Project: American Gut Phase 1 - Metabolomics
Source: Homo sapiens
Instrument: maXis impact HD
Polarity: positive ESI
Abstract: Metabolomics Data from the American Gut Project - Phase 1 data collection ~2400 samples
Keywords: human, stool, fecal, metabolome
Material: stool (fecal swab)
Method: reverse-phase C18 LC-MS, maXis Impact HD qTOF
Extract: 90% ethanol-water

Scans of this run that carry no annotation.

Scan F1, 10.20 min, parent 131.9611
86.0981/9
98.0084/6
121.9662/100
123.9661/10
131.9620/24

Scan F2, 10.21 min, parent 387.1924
119.0838/12
185.0647/13
216.9267/6
218.9143/9
233.1888/9
235.1425/8
282.2806/8
283.1447/9
317.1694/10
341.1906/26
342.2049/6
343.1930/6
348.0520/9
351.1513/12
351.3829/6
372.1871/9
385.2574/100

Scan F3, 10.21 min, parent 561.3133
90.9778/6
203.1316/6
205.1152/5
221.1539/4
271.1666/5
466.2074/5
513.3780/6
515.2943/5
515.3244/5
519.2673/5
520.2727/5
521.2191/5
541.0457/7
558.4702/5
559.3367/17
559.3839/100
559.5145/29
559.7906/8

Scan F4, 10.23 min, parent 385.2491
80.9459/28
90.9751/48
136.1195/28
219.1195/38
242.2811/30
256.9639/39
263.2809/30
326.9847/38
338.3586/59
341.1938/100
358.2047/35
383.2710/62
383.3428/25

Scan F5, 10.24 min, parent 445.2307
102.1303/28
107.9610/32
160.0146/27
341.1762/51
361.1767/36
379.0023/40
384.1187/32
388.2761/44
399.2323/80
400.2342/100
420.9747/23
428.1724/21
439.3077/22
443.2271/22
443.2882/78
443.3270/96

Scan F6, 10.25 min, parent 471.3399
168.1434/76
175.0394/61
179.0882/73
226.9556/48
304.9777/52
337.2392/79
345.2415/64
414.9730/82
453.1114/97
468.2679/67
469.2712/79
469.3079/100
469.3605/52

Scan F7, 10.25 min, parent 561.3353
124.0872/5
125.1301/4
229.0559/4
281.2708/5
326.9477/4
399.2473/4
424.0981/5
457.2841/15
458.2679/6
472.5670/5
515.3238/14
522.9164/5
523.2949/5
529.3998/5
558.3604/4
559.1861/4
559.3812/100
559.5189/47

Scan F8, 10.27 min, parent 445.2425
107.9675/3
128.9507/3
140.0779/3
209.1562/3
296.9596/4
317.0240/4
341.1978/3
360.9717/3
377.0082/4
381.2341/2
399.2389/3
400.2415/3
401.2310/3
427.2478/3
442.2795/3
443.2263/6
443.2962/23
445.2433/100

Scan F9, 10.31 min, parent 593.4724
90.9738/6
182.0838/6
216.9251/6
233.1646/7
295.1648/6
308.2950/5
310.3190/5
351.1763/6
465.2039/7
479.3235/5
529.8524/6
590.3522/6
590.3948/12
591.2657/6
591.3155/13
591.3733/16
591.4537/5
593.4781/100

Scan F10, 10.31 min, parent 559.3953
89.0587/33
204.1095/29
227.0204/26
270.3157/29
348.8323/26
400.2292/27
415.2351/24
457.2821/24
469.3022/23
511.3507/27
515.2799/37
515.3196/100
516.9366/23
519.2557/30
534.9908/24
540.9961/26
556.3839/38
557.4261/27

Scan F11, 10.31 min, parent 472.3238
90.9756/92
113.0594/62
170.0589/62
197.0979/54
202.0567/46
203.0637/41
233.0915/74
233.1204/49
261.1204/62
263.2880/64
338.2417/90
455.3470/87
469.3316/46
469.3864/62
470.3452/100

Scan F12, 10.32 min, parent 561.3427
80.9455/3
187.8315/3
190.9025/4
219.2107/4
242.2857/6
310.3181/4
427.3215/3
443.3432/3
458.2922/4
494.9734/3
515.3185/11
521.2625/3
521.7469/3
546.5607/3
559.0068/4
559.3083/6
559.3801/100
559.5197/20

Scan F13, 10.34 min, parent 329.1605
149.1285/77
158.9587/97
207.0670/60
209.9060/60
259.0288/69
261.1254/60
282.8981/66
283.1494/60
286.9930/49
288.8503/57
310.3113/54
312.9570/63
327.2617/69
327.3876/100

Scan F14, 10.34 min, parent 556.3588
87.0444/100
121.0999/13
157.1217/28
178.1174/16
212.9764/19
224.0610/22
371.1017/15
419.1939/16
427.2966/19
515.3116/15
525.2966/15
539.3455/16
553.2943/19
553.8110/14
553.8747/25
554.3528/22
554.4219/46
554.5344/13

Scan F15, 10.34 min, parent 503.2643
82.9460/38
298.3124/27
329.1452/42
335.0647/31
335.2293/36
381.0171/35
400.2361/34
434.2947/49
457.2886/89
458.2742/81
461.0077/29
464.9719/36
473.2157/40
500.3553/53
501.3455/69
501.3662/100
501.4505/27
501.4777/24

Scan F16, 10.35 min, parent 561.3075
110.0363/4
140.9765/4
255.1107/4
283.2567/5
306.2734/4
394.1716/4
395.4520/6
457.2832/11
491.0034/4
515.3179/18
516.3282/8
533.8091/5
547.8348/4
550.9503/4
558.0472/4
559.3059/4
559.3783/100
559.5182/43

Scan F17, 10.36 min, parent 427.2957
190.9784/50
233.1019/93
242.8504/47
318.9913/72
329.1250/93
367.2032/50
381.2624/100
407.2604/65
425.1817/90
425.2734/65

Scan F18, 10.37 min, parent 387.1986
82.9446/6
111.1430/10
156.9864/4
177.1101/7
184.8881/4
253.1806/7
253.7604/7
327.1989/5
339.3498/4
341.1949/7
385.2524/42
387.2007/100

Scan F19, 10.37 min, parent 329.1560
81.0669/5
90.9575/11
190.9627/6
197.0782/6
207.1036/6
241.2296/6
253.8926/7
274.1430/12
283.1583/8
284.1460/7
311.3111/10
327.1835/9
329.1569/100

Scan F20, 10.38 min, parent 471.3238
155.0628/5
158.9554/4
177.1180/5
236.0624/6
253.1430/7
255.9650/9
275.0161/6
319.0505/4
325.8362/6
411.2268/5
426.3031/7
428.9815/5
468.5379/8
469.1542/6
469.1955/4
469.3082/7
469.5596/8
471.3307/100

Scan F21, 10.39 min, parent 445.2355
208.0345/4
225.0397/5
231.0468/5
267.0556/8
276.9584/5
337.1969/4
342.1957/4
344.1964/4
355.2528/5
379.0116/4
390.7022/13
399.2387/10
400.2454/5
429.0623/5
442.3090/4
443.0264/6
443.3033/27
445.2412/100

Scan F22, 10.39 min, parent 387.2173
133.0872/21
218.9160/20
237.1479/25
257.9808/18
318.9994/27
341.1634/23
341.1956/16
342.1859/15
371.2261/19
385.2188/21
385.2570/84
385.2920/100

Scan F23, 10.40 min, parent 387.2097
89.0606/18
284.1523/10
317.1725/10
318.9846/13
323.9495/10
341.1961/21
342.1942/14
367.0020/14
385.2164/33
385.2593/100

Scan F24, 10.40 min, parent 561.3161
106.9694/7
124.0868/6
159.9702/4
217.9628/7
267.2245/5
310.3118/16
327.1849/5
393.2150/4
401.2140/4
457.2816/4
519.2590/10
554.5787/4
558.3483/5
558.8888/5
559.0309/5
559.3837/91
559.5177/56
561.3239/100

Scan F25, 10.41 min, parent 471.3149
89.0555/79
190.8990/71
223.0985/68
227.1516/79
283.2652/62
354.7997/59
369.2198/62
394.1299/47
419.4647/100
427.2591/82
448.9921/50
467.5435/59
468.4768/56
469.2325/91

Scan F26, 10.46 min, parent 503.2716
174.0135/83
200.9506/48
207.0755/50
268.1365/86
290.2533/48
324.3242/45
352.9745/48
353.2247/45
391.8462/69
415.2237/60
418.9959/71
437.1759/45
440.1989/52
457.2779/69
459.2450/64
459.8011/60
500.3653/91
501.3406/100

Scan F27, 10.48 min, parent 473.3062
98.9837/5
107.9666/5
207.0063/5
263.1388/5
303.1415/7
308.8080/4
337.1346/3
434.9671/3
455.2131/6
470.3672/4
471.0018/6
471.2177/4
471.3302/100
473.3050/30

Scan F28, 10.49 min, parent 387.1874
132.0610/9
172.9810/7
341.1941/18
384.3283/7
385.2535/100
385.2955/23
385.3624/12

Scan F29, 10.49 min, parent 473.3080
98.9844/6
158.9572/4
236.0597/4
405.0435/4
426.3305/3
427.2698/4
435.3564/3
453.0132/4
470.9276/4
471.3285/100

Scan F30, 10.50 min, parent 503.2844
140.0409/6
162.9937/5
164.9211/5
185.0198/5
288.8591/7
308.1278/5
341.1896/4
347.1735/6
387.1286/8
399.2442/5
436.9901/4
457.2751/16
458.2785/4
460.9782/4
500.3931/8
501.3476/12
501.5260/4
503.2827/100

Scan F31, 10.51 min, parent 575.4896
234.9292/8
252.2364/7
254.1969/8
272.9741/11
287.1447/7
290.2787/9
329.1878/7
404.9743/6
419.0250/7
437.1844/14
439.1948/7
471.3408/7
510.9612/7
527.3541/14
572.3525/8
573.2950/10
573.3639/100
573.5399/8
